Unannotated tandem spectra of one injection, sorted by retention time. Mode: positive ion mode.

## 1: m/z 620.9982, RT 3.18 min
[73.0317,210], [80.0579,190], [87.0477,158], [89.0634,712], [102.0715,440], [111.0773,37], [113.0643,38], [117.0953,53], [124.0853,422], [131.0753,58], [133.0909,1000], [134.0943,68], [146.0991,174], [155.1047,114], [168.1133,41], [175.1026,38], [177.1186,365], [221.1464,52]

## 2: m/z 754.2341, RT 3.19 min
[73.0316,102], [80.0579,121], [87.0476,143], [89.0634,569], [102.0715,333], [113.0639,41], [117.0955,54], [124.0853,408], [131.0751,75], [133.0909,1000], [134.0943,67], [146.0990,220], [155.1048,154], [168.1129,77], [175.1030,60], [177.1185,440], [199.1323,51], [221.1462,76]

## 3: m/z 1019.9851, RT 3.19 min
[80.0580,52], [87.0476,117], [89.0634,448], [102.0715,165], [113.0642,47], [117.0952,76], [124.0853,239], [131.0750,93], [133.0908,1000], [134.0946,70], [146.0992,174], [155.1048,141], [168.1128,88], [175.1030,104], [177.1186,485], [199.1328,82], [221.1466,137], [265.1742,50]

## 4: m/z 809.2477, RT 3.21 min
[73.0299,100], [80.0559,112], [87.0456,151], [89.0611,576], [102.0689,309], [113.0611,43], [117.0925,80], [124.0821,391], [131.0719,85], [133.0875,1000], [134.0906,68], [146.0954,229], [155.1008,144], [168.1087,79], [175.0981,73], [177.1140,453], [199.1277,44], [221.1403,90]

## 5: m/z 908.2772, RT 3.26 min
[73.0275,70], [80.0532,89], [87.0426,162], [89.0583,551], [102.0656,256], [113.0574,53], [117.0884,89], [124.0781,354], [131.0675,91], [133.0830,1000], [134.0866,67], [146.0905,251], [155.0956,153], [168.1029,95], [175.0922,86], [177.1083,502], [199.1207,67], [221.1334,131]

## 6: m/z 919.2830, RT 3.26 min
[73.0272,71], [80.0532,72], [87.0424,145], [89.0582,509], [102.0656,249], [113.0571,53], [117.0885,83], [124.0780,325], [131.0674,94], [133.0830,1000], [134.0864,63], [146.0907,229], [155.0957,146], [168.1031,97], [175.0923,92], [177.1082,508], [199.1206,70], [221.1334,129]

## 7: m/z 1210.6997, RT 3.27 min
[87.0426,145], [89.0582,480], [102.0655,100], [113.0575,64], [117.0882,82], [124.0784,180], [131.0675,109], [133.0829,1000], [134.0867,64], [146.0904,140], [155.0957,88], [159.0980,61], [168.1032,69], [175.0927,116], [177.1083,557], [219.1178,58], [221.1335,153], [265.1583,67]

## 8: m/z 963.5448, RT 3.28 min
[73.0265,58], [80.0520,65], [87.0415,150], [89.0569,503], [102.0641,211], [113.0557,54], [117.0870,92], [124.0763,307], [131.0656,100], [133.0811,1000], [134.0845,64], [146.0886,213], [155.0934,130], [168.1009,92], [175.0898,92], [177.1058,516], [199.1180,64], [221.1303,142]

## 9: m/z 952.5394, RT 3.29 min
[73.0264,56], [80.0521,74], [87.0414,146], [89.0570,479], [102.0642,226], [113.0557,58], [117.0867,81], [124.0762,297], [131.0655,96], [133.0813,1000], [134.0845,64], [146.0885,213], [155.0935,132], [168.1012,97], [175.0898,93], [177.1058,484], [199.1178,65], [221.1304,134]

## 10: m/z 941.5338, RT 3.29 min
[80.0524,75], [87.0413,143], [89.0569,504], [102.0641,232], [113.0557,58], [117.0872,94], [124.0763,336], [131.0658,103], [133.0812,1000], [134.0845,60], [146.0886,220], [155.0935,155], [168.1009,99], [175.0898,82], [177.1058,511], [190.1125,52], [199.1179,68], [221.1304,123]

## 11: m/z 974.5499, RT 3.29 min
[80.0520,62], [87.0414,144], [89.0570,499], [102.0642,209], [113.0559,60], [117.0872,94], [124.0763,293], [131.0656,94], [133.0812,1000], [134.0849,67], [146.0884,228], [155.0934,135], [168.1010,104], [175.0900,96], [177.1059,532], [199.1182,68], [221.1304,154], [265.1548,58]

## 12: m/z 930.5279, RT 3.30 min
[73.0265,61], [80.0517,69], [87.0413,138], [89.0569,506], [102.0641,252], [113.0561,60], [117.0870,90], [124.0763,329], [131.0654,93], [133.0811,1000], [134.0847,61], [146.0885,235], [155.0932,128], [168.1008,101], [175.0903,86], [177.1059,466], [199.1189,62], [221.1302,105]

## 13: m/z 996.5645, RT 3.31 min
[80.0524,64], [87.0413,138], [89.0571,459], [102.0644,209], [117.0871,82], [124.0764,255], [131.0658,108], [133.0813,1000], [134.0849,63], [144.0719,79], [146.0885,208], [155.0936,128], [166.0840,75], [168.1011,102], [175.0899,92], [177.1060,536], [199.1185,61], [221.1304,148]

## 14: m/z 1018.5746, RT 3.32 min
[87.0416,155], [89.0570,469], [102.0643,193], [113.0559,67], [117.0869,93], [124.0765,238], [131.0656,105], [133.0813,1000], [134.0846,62], [144.0718,81], [146.0888,187], [155.0935,116], [166.0848,86], [168.1013,109], [175.0901,100], [177.1060,551], [188.0963,65], [221.1303,142]

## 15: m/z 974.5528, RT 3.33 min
[80.0521,65], [87.0419,139], [89.0571,521], [102.0646,226], [113.0557,81], [117.0868,93], [124.0763,291], [131.0659,104], [133.0813,1000], [134.0845,67], [144.0719,73], [146.0889,204], [155.0933,124], [166.0838,79], [168.1013,114], [175.0903,108], [177.1059,554], [221.1303,150]

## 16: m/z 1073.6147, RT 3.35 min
[87.0428,140], [89.0583,465], [102.0657,170], [117.0887,98], [124.0782,213], [131.0681,102], [133.0833,1000], [144.0745,135], [146.0909,139], [155.0966,80], [166.0869,125], [168.1043,83], [175.0919,88], [177.1087,526], [188.0994,110], [221.1338,151], [1071.2551,84], [1071.5930,84]

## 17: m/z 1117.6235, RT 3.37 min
[87.0427,140], [89.0577,446], [102.0661,92], [117.0886,107], [124.0777,143], [133.0826,985], [144.0733,136], [146.0908,136], [166.0856,176], [175.0918,94], [177.1078,520], [188.0987,92], [221.1325,120], [1114.9415,282], [1115.2755,471], [1115.6124,402], [1115.9479,251], [1117.6122,1000]

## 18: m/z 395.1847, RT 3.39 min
[107.0463,357], [108.0491,57], [134.0551,57], [137.0570,30], [145.0972,36], [151.0375,43], [152.0670,73], [174.0849,42], [229.1280,651], [230.1301,88], [243.1412,37], [261.1515,37], [271.1404,115], [273.1187,44], [289.1467,1000], [290.1499,188], [321.1544,31], [379.2907,43]

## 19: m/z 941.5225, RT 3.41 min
[87.0420,202], [89.0575,479], [102.0648,139], [124.0779,172], [131.0666,108], [133.0825,1000], [144.0731,130], [146.0896,102], [155.0947,96], [166.0859,149], [168.1013,88], [175.0916,94], [177.1069,506], [188.0983,104], [221.1309,138], [939.1746,128], [939.5062,109], [941.5106,707]

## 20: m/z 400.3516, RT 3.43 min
[398.3364,1000], [400.3518,804]

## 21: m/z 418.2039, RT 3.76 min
[107.0843,36], [119.0828,37], [130.0630,1000], [131.0657,90], [147.1144,42], [152.0693,41], [159.1145,33], [161.1297,47], [215.1755,35], [229.1300,279], [230.1316,37], [271.1386,32], [273.1546,56], [289.1494,755], [290.1520,128], [301.1493,301], [302.1526,52], [401.3324,39]

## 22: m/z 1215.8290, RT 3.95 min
[373.2727,35], [391.2855,61], [413.2668,151], [435.2484,1000], [436.2512,256], [437.2541,34], [605.8972,33], [632.3519,31], [819.5052,474], [820.5116,644], [821.5195,686], [822.5233,234], [823.5042,110], [824.5016,36], [825.5237,880], [826.5272,503], [827.5321,143], [828.5333,54]

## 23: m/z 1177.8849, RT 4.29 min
[339.2689,91], [340.2723,23], [357.2798,1000], [358.2827,391], [359.2857,50], [375.2897,262], [376.2934,70], [393.3003,29], [767.5820,42], [768.5855,23], [785.5923,206], [786.5958,112], [787.5989,30]

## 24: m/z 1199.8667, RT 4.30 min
[413.2668,79], [414.2705,23], [415.2825,1000], [416.2859,266], [417.2887,42], [433.2931,66], [807.5738,169], [808.5771,90], [809.5797,24]

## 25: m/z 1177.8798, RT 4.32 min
[339.2677,65], [355.2629,42], [357.2782,1000], [358.2816,274], [359.2847,36], [373.2729,56], [375.2883,154], [376.2913,42], [767.5790,20], [783.5742,28], [785.5885,93], [786.5914,50]

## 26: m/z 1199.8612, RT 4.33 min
[413.2655,979], [414.2685,288], [415.2803,1000], [416.2846,256], [417.2864,40], [433.2914,71], [434.2955,24], [805.5533,24], [807.5693,134], [808.5759,59]

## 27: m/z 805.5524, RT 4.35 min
[133.0857,36], [177.1108,23], [413.2638,1000], [414.2667,268], [415.2788,510], [416.2827,89], [433.2890,32], [473.3216,47]

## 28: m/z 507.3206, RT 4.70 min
[168.1031,21], [382.2391,48], [383.2460,1000], [384.2516,435], [385.2569,84], [507.3219,208]

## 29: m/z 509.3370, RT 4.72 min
[126.0912,24], [328.1918,89], [382.2375,28], [383.2458,548], [384.2531,1000], [385.2562,269], [386.2602,36], [507.3209,100], [509.3362,80]

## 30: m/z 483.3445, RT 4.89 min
[83.0858,27], [147.1172,43], [149.1342,31], [161.1343,45], [173.1346,26], [174.0711,31], [175.1446,28], [199.1535,49], [213.1643,41], [239.1799,36], [333.2457,32], [383.3384,29], [463.2785,27], [470.3140,32], [480.3170,49], [481.2859,61], [481.3273,61], [483.3456,1000]

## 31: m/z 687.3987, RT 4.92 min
[80.0550,148], [89.0601,529], [102.0682,293], [133.0862,1000], [144.0768,160], [146.0934,156], [166.0895,254], [168.1061,110], [177.1131,632], [188.1032,176], [221.1402,119], [232.1294,111], [255.2106,122], [301.1555,126], [323.2767,210], [385.3101,146], [481.2621,135], [613.3322,110]

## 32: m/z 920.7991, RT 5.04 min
[89.0598,518], [102.0684,256], [117.0917,213], [124.0804,215], [133.0851,1000], [144.0747,354], [161.1289,222], [166.0899,201], [168.1064,242], [177.1122,476], [188.1049,244], [221.1356,345], [227.1804,200], [323.2685,357], [324.2755,227], [385.3064,512], [403.3181,331], [919.2651,197]

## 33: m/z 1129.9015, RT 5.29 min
[149.1328,34], [163.1485,31], [169.1226,28], [177.1642,29], [191.1798,24], [195.1385,37], [209.1543,31], [223.1697,31], [245.2270,29], [249.1856,34], [263.2013,32], [323.2744,59], [341.2847,168], [342.2881,44], [359.2955,1000], [360.2986,313], [361.3016,39], [699.5721,23]

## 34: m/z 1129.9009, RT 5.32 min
[135.1173,21], [149.1329,33], [163.1484,28], [169.1227,27], [177.1640,25], [191.1800,21], [195.1381,37], [209.1540,28], [223.1697,26], [245.2271,27], [249.1854,32], [263.2011,28], [323.2739,52], [341.2847,147], [342.2880,39], [359.2951,1000], [360.2985,272], [361.3013,37]

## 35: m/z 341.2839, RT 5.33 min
[95.0852,445], [105.0713,450], [107.0857,459], [109.0998,378], [119.0856,324], [121.1022,308], [133.1023,410], [135.1172,472], [159.1166,536], [161.1340,507], [173.1328,538], [201.1655,429], [213.1647,820], [215.1800,384], [227.1829,521], [241.1505,322], [297.2082,408], [323.2742,1000]

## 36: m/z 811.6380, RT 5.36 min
[89.0600,46], [133.0862,117], [146.0937,51], [161.1319,55], [166.0909,55], [177.1149,53], [243.2104,72], [255.2294,53], [263.2010,49], [357.2792,105], [381.3200,62], [397.3107,66], [399.3271,1000], [400.3285,308], [808.4741,66], [808.8683,59], [808.9528,75], [809.4837,46]

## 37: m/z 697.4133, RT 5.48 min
[89.0609,33], [124.0817,18], [133.0866,57], [144.0768,26], [166.0907,34], [177.1126,36], [255.2320,57], [305.2455,15], [639.4127,17], [693.8024,17], [694.0058,43], [694.2090,68], [694.4095,31], [694.9983,19], [695.2059,17], [695.4046,32], [695.7961,27], [697.4130,1000]

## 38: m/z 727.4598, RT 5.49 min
[80.0547,33], [89.0610,30], [124.0795,44], [133.0863,174], [146.0931,26], [166.0917,84], [177.1124,85], [188.1037,36], [255.2330,49], [269.2482,123], [270.2524,35], [305.2473,25], [311.2617,36], [443.3536,45], [701.3847,28], [724.4108,25], [725.4191,30], [727.4589,1000]

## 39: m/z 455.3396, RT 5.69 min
[98.9850,62], [107.0860,62], [109.1040,91], [115.0375,159], [135.1192,54], [155.0133,71], [161.1342,57], [173.1309,49], [175.1497,58], [187.1519,51], [229.2000,66], [285.2441,220], [286.2464,120], [373.2268,57], [439.3655,87], [453.3161,78], [455.3387,1000]

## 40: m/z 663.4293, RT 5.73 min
[87.0455,75], [89.0613,177], [102.0680,69], [124.0806,93], [133.0855,303], [144.0758,102], [166.0906,70], [177.1128,182], [269.2478,306], [270.2523,82], [307.2639,186], [660.7662,120], [660.9701,84], [661.1732,119], [661.3849,167], [661.5844,134], [661.7856,104], [663.4293,1000]

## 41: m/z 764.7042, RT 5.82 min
[89.0593,384], [124.0807,169], [133.0860,538], [166.0897,450], [177.1113,566], [188.1021,174], [210.1187,162], [283.2605,248], [307.2616,335], [308.2679,178], [321.2405,438], [322.2413,187], [437.2362,169], [733.7438,181], [761.4761,158], [762.7717,270], [763.1013,172], [764.6968,1000]

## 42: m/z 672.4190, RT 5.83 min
[89.0597,124], [133.0858,177], [144.0768,71], [177.1121,66], [188.0973,79], [220.0358,1000], [221.0393,92], [268.0569,302], [281.2471,67], [283.2613,208], [286.0667,243], [304.0769,221], [357.2763,202], [369.3499,204], [669.1837,91], [669.3738,138], [669.5721,90], [669.7673,105]

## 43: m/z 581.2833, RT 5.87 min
[89.0579,276], [124.0796,177], [133.0844,322], [142.9371,917], [144.0753,272], [146.0898,102], [166.0874,122], [177.1106,228], [188.1020,93], [210.1165,83], [243.1237,106], [283.2625,370], [284.2642,97], [558.0068,90], [569.3005,107], [579.2703,205], [579.3439,139], [581.2836,1000]

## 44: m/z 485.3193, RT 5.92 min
[113.0555,24], [124.0769,26], [133.0992,24], [147.1152,33], [176.0762,23], [201.1606,25], [397.2671,863], [398.2711,228], [399.2729,40], [439.2975,22], [482.2915,94], [482.3650,24], [482.7958,94], [483.2956,101], [483.3358,64], [485.3197,1000]

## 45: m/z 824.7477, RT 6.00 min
[89.0596,180], [102.0679,70], [117.0912,53], [124.0808,97], [133.0866,321], [144.0762,73], [146.0923,66], [155.0987,111], [166.0896,83], [177.1116,171], [182.0817,68], [283.2629,893], [284.2672,128], [295.2646,57], [309.2750,139], [792.8654,67], [793.2578,76], [824.7370,1000]

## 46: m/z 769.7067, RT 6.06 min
[89.0595,351], [124.0809,192], [133.0859,605], [166.0895,193], [177.1123,339], [188.1024,200], [283.2629,649], [297.2779,202], [309.2789,686], [310.2782,228], [740.2285,175], [766.2383,214], [766.4919,1000], [766.6464,313], [766.8450,309], [767.0500,229], [767.5007,334], [769.7021,977]

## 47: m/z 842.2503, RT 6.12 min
[89.0618,102], [133.0858,179], [166.0903,108], [177.1105,164], [210.1124,68], [309.2786,399], [310.2787,60], [317.1811,74], [335.1913,72], [798.2325,103], [798.4668,154], [798.9605,59], [801.4913,142], [803.4885,75], [809.2333,60], [810.6539,63], [831.2236,78], [842.2469,1000]

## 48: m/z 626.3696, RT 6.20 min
[89.0595,23], [133.0851,43], [144.0771,26], [177.1148,20], [393.9735,24], [394.9738,24], [476.9909,23], [477.9914,32], [478.9961,29], [485.3231,23], [540.0038,42], [541.0081,102], [559.0211,36], [622.0261,63], [623.0317,1000], [624.0326,281]

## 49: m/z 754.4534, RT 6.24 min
[80.0553,92], [89.0598,126], [124.0817,114], [133.0859,353], [144.0775,151], [166.0909,64], [177.1146,187], [210.1190,79], [283.2655,94], [297.2827,97], [309.2794,207], [750.9391,91], [751.1943,83], [751.4678,115], [751.7015,63], [751.9459,61], [752.4322,89], [754.4531,1000]

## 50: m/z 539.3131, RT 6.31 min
[89.0594,47], [107.0847,36], [133.0880,53], [142.0228,66], [177.1131,35], [189.1617,36], [209.0548,77], [211.1510,38], [277.2168,39], [279.2326,49], [307.2616,79], [482.2854,85], [495.3144,49], [497.2765,56], [501.3939,36], [537.3351,82], [537.4309,38], [539.3112,1000]

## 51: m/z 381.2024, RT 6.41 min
[126.9669,347], [158.9935,558], [170.9950,765], [173.0086,498], [174.9893,1000], [176.9855,300], [184.9848,604], [185.0093,522], [187.0031,299], [189.0040,647], [191.0010,300], [199.0017,627], [199.0239,320], [293.1183,356], [295.1330,880], [297.1459,448], [299.1501,648], [317.1597,373]

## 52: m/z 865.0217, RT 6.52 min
[89.0607,124], [124.0801,75], [133.0860,406], [142.0250,55], [144.0780,99], [166.0908,85], [177.1118,156], [210.1146,60], [221.1393,100], [311.2945,720], [312.3011,112], [377.2151,54], [688.1968,66], [696.2089,106], [705.4243,79], [853.7640,63], [861.5421,55], [865.0137,1000]

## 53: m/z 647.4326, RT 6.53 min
[89.0602,232], [98.9843,63], [124.0807,68], [133.0858,237], [144.0779,119], [166.0917,81], [177.1122,238], [188.1045,69], [207.0103,52], [210.1133,61], [311.2959,307], [634.3511,65], [644.0014,67], [644.1097,50], [644.4835,57], [645.3756,195], [645.7256,99], [647.4335,1000]

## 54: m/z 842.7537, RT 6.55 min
[89.0598,96], [133.0851,163], [166.0895,58], [177.1113,77], [311.2950,279], [312.2996,89], [319.1924,174], [320.1969,74], [337.1686,87], [337.2063,305], [338.2134,82], [357.2757,57], [413.3015,53], [472.3062,65], [561.3540,51], [839.4374,938], [840.4417,556], [842.7519,1000]

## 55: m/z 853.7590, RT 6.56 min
[133.0864,262], [311.2954,221], [408.3394,182], [465.3335,265], [499.3435,161], [809.4824,303], [809.7321,572], [809.9837,417], [810.2407,263], [810.4912,195], [810.7431,125], [820.4886,122], [820.7427,243], [820.9905,258], [821.2399,147], [842.5035,112], [851.5585,151], [853.7585,1000]

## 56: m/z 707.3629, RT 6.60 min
[89.0594,20], [124.0806,13], [133.0857,44], [144.0772,25], [166.0891,33], [177.1142,30], [337.1701,16], [463.2518,16], [587.4138,14], [643.7780,14], [704.5941,18], [704.7970,55], [705.0013,42], [705.2022,32], [705.3899,26], [705.4677,13], [705.6080,16], [707.3626,1000]

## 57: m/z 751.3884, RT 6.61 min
[89.0597,54], [102.0699,26], [124.0798,37], [133.0856,62], [144.0762,68], [166.0884,35], [177.1112,73], [188.1054,32], [221.1366,25], [254.1425,30], [311.2954,221], [312.3018,33], [748.8170,35], [749.0293,40], [749.2225,36], [749.4397,30], [749.5029,68], [751.3885,1000]

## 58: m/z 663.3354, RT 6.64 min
[89.0602,28], [124.0814,18], [133.0856,43], [144.0776,25], [177.1106,20], [311.2895,12], [543.3919,27], [544.3965,15], [650.3624,14], [651.9688,16], [660.5695,46], [660.7705,35], [660.9677,52], [661.1672,19], [661.3815,33], [661.4567,30], [661.5745,18], [663.3361,1000]

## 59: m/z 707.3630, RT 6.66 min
[89.0610,32], [124.0812,13], [133.0868,30], [144.0778,26], [166.0918,15], [177.1108,30], [311.2958,64], [587.4111,17], [678.3750,13], [704.0595,14], [704.5891,17], [704.7953,36], [704.9971,37], [705.1995,29], [705.4065,23], [705.4761,44], [705.6060,15], [707.3616,1000]

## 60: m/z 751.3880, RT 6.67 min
[89.0607,40], [133.0871,81], [144.0782,26], [166.0893,24], [177.1141,39], [277.2169,40], [311.2971,36], [631.4406,27], [686.9762,22], [710.4249,26], [710.9237,28], [732.9366,23], [748.1434,23], [748.8112,35], [749.0236,87], [749.4323,31], [749.4963,56], [751.3886,1000]

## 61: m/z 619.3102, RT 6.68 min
[269.9377,42], [289.9442,64], [291.9393,50], [331.9539,107], [351.9601,78], [353.9569,42], [373.9633,53], [393.9708,226], [413.9761,148], [415.9731,123], [455.9866,205], [457.9828,71], [475.9943,221], [477.9885,374], [540.0059,1000], [541.0084,69], [558.0179,313], [619.3097,341]

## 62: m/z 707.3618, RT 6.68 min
[89.0592,41], [133.0864,81], [144.0772,49], [166.0908,23], [177.1134,57], [311.2958,117], [312.2971,22], [581.3141,23], [678.5814,24], [696.1870,22], [704.4166,24], [704.5903,24], [704.7956,112], [704.9897,80], [705.1978,68], [705.3965,48], [705.4803,52], [707.3616,1000]

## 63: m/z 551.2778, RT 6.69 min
[95.0869,101], [107.0838,58], [133.0870,47], [142.0246,69], [142.9389,1000], [144.9362,58], [145.0997,47], [161.1315,42], [189.1626,41], [215.1783,76], [216.1825,47], [217.1920,48], [249.1838,59], [471.3355,42], [473.3457,317], [474.3488,77], [548.6906,37], [549.3541,48]

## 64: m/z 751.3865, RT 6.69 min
[87.0450,39], [124.0798,42], [133.0864,77], [164.9211,57], [166.0917,71], [177.1153,62], [188.1023,54], [199.0947,39], [277.2172,40], [357.2810,59], [722.4089,42], [748.5042,40], [748.6325,65], [748.7720,43], [748.8241,127], [749.0241,138], [749.2277,73], [751.3856,1000]

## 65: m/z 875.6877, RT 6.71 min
[449.3389,1000], [450.3425,348], [451.3446,44], [467.3499,399], [468.3536,138], [469.3554,21]

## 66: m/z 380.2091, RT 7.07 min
[131.0010,305], [140.9947,339], [142.9988,353], [152.9956,282], [167.0143,349], [167.0353,339], [170.9954,1000], [172.9901,358], [174.9901,512], [181.0517,362], [184.9866,391], [185.0110,985], [187.0049,450], [189.0041,623], [199.0002,633], [199.0262,721], [203.0216,323], [337.1788,283]

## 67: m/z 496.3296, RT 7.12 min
[155.0096,102], [358.3079,54], [494.4004,102], [496.3276,1000]

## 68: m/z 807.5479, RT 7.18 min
[133.0863,77], [146.0946,32], [166.0908,35], [177.1138,95], [355.2607,45], [381.2956,104], [755.6078,35], [765.1678,32], [804.0869,40], [804.5176,56], [804.6163,42], [805.0142,40], [805.0809,42], [805.4880,85], [805.5532,72], [805.7326,83], [805.9828,86], [807.5417,1000]

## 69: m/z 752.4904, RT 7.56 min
[89.0606,53], [133.0878,73], [166.0910,65], [177.1110,39], [357.2780,43], [684.5856,37], [722.2166,53], [722.5949,51], [740.4138,36], [748.8239,104], [749.0261,115], [749.2316,57], [749.4457,66], [749.5107,41], [749.9999,38], [750.4478,64], [750.5156,38], [752.4904,1000]

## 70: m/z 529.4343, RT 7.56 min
[142.9382,141], [255.2114,25], [437.1901,24], [458.3993,1000], [459.4011,311], [460.4023,35], [527.2701,25], [529.4340,74]

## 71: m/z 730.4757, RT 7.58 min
[89.0601,45], [102.0676,54], [133.0867,34], [177.1129,32], [184.0744,63], [254.1432,31], [287.1448,31], [686.4409,179], [687.4401,82], [695.9882,53], [696.3865,50], [701.3901,33], [727.4720,64], [728.1382,36], [728.2601,32], [728.4805,69], [728.8058,39], [730.4742,1000]

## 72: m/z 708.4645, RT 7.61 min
[89.0617,26], [97.1002,27], [133.0858,83], [144.0766,39], [177.1170,41], [188.1022,26], [495.2711,25], [551.3273,25], [696.1833,34], [704.7850,26], [704.9861,70], [705.1907,88], [705.3978,33], [705.4399,25], [705.5961,55], [706.1470,25], [706.8184,28], [708.4627,1000]

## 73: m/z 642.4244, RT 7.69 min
[89.0616,27], [133.0855,54], [144.0776,29], [166.0902,39], [177.1133,57], [188.1034,31], [210.1159,33], [232.1274,38], [240.0821,26], [284.2639,27], [357.2787,56], [639.4224,50], [639.4540,60], [639.7384,32], [640.0834,83], [640.4167,59], [640.4608,43], [642.4221,1000]

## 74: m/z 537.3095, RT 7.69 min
[133.0868,27], [256.2645,40], [281.0439,27], [281.2932,22], [282.2834,147], [283.2862,70], [299.3090,25], [311.2960,24], [355.0681,28], [535.3757,27], [537.3104,1000]

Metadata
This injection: a blank or control run
